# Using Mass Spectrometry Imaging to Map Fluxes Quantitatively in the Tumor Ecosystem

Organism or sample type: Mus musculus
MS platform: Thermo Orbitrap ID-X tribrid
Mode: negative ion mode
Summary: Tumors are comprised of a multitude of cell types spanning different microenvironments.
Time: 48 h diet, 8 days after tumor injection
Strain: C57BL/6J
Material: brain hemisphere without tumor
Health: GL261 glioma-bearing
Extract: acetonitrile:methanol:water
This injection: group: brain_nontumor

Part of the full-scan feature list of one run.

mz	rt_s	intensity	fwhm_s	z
90.028	68	1.1e5	11	-
94.981	74	4.5e5	13	-
157.051	74	5.5e4	11	1
94.980	76	5.5e4	7	-
75.009	78	6.3e5	13	1
116.928	80	4.6e4	15	-
89.024	83	2.3e5	13	-
75.009	87	5.6e5	15	-
91.022	87	1.0e5	9	-
115.004	87	8.6e4	11	1
108.996	87	3.6e4	11	-
94.981	89	4.7e5	9	-
90.028	89	7.6e4	11	-
116.928	89	6.4e4	15	-
820.573	89	3.6e4	38	-
89.024	91	3.2e5	8	-
94.981	95	4.9e5	8	-
91.022	95	1.7e5	21	1
76.970	95	1.6e5	28	-
89.024	97	3.3e5	8	-
92.033	97	1.2e5	8	-
90.028	97	9.0e4	11	-
112.986	97	6.1e4	8	-
99.926	97	4.3e4	8	-
92.034	102	1.0e6	15	-
94.981	104	4.7e5	24	-
91.031	104	1.2e5	13	-
99.926	104	5.2e4	13	-
116.928	106	2.6e5	17	-
112.986	106	8.2e4	11	-
83.025	108	1.6e5	8	-
91.031	108	1.3e5	30	-
121.029	108	6.5e4	6	1
237.125	108	4.4e4	11	1
89.024	110	2.1e5	9	-
92.034	112	1.9e6	9	-
482.254	112	3.2e5	5	2
90.028	112	1.7e5	11	-
483.760	112	8.2e4	5	2
90.018	112	8.0e4	5	-
483.258	112	6.9e4	9	-
236.005	112	4.5e4	5	-
468.239	112	4.2e4	5	2
89.024	114	8.3e5	5	1
103.040	114	1.1e5	32	1
218.103	115	2.1e5	11	1
193.062	115	5.3e4	7	-
92.034	119	3.9e6	6	-
91.031	121	4.5e5	15	-
91.031	123	5.3e5	7	-
193.062	123	2.5e5	7	-
91.031	126	6.6e5	11	-
90.028	126	4.8e5	11	1
190.052	126	1.9e5	15	1
76.970	126	1.3e5	15	-
91.030	126	8.4e4	11	-
192.066	126	4.9e4	15	-
94.039	126	4.5e4	16	-
90.028	130	4.4e5	11	1
181.051	130	6.6e4	5	1
89.025	132	1.8e6	15	-
103.040	134	1.6e5	15	-
89.025	136	6.4e5	8	-
92.034	139	1.4e6	13	-
129.019	139	3.5e4	11	-
134.047	141	1.2e5	10	1
94.980	141	7.9e4	10	1
94.981	143	6.2e5	10	1
103.040	143	2.6e5	22	1
166.054	143	4.2e4	31	-
152.002	145	4.2e5	6	1
134.047	147	3.8e5	6	-
89.024	147	2.3e5	8	-
129.019	147	4.0e4	8	1
94.981	151	6.1e5	11	-
91.022	153	1.3e5	26	-
107.036	153	8.1e4	11	1
135.050	154	3.9e5	9	1
135.049	154	5.8e4	7	1
92.035	156	3.6e5	11	-
136.054	156	2.4e5	16	1
266.090	156	6.5e4	16	1
135.044	156	5.1e4	14	1
533.189	156	4.8e4	12	1
129.019	156	4.8e4	11	-
538.204	156	3.9e4	9	1
116.928	156	3.9e4	40	-
137.057	158	1.4e5	11	1
124.990	163	1.0e5	15	-
103.040	165	2.8e5	11	-
76.970	165	2.4e5	29	-
129.019	165	5.8e4	9	-
191.020	165	4.3e4	18	1
79.957	167	6.8e4	7	-
94.980	171	1.2e5	11	-
94.981	172	6.7e5	13	-
124.991	172	3.8e5	11	1
79.957	172	8.1e4	11	-
129.019	172	5.5e4	9	-
482.349	172	4.4e4	27	1
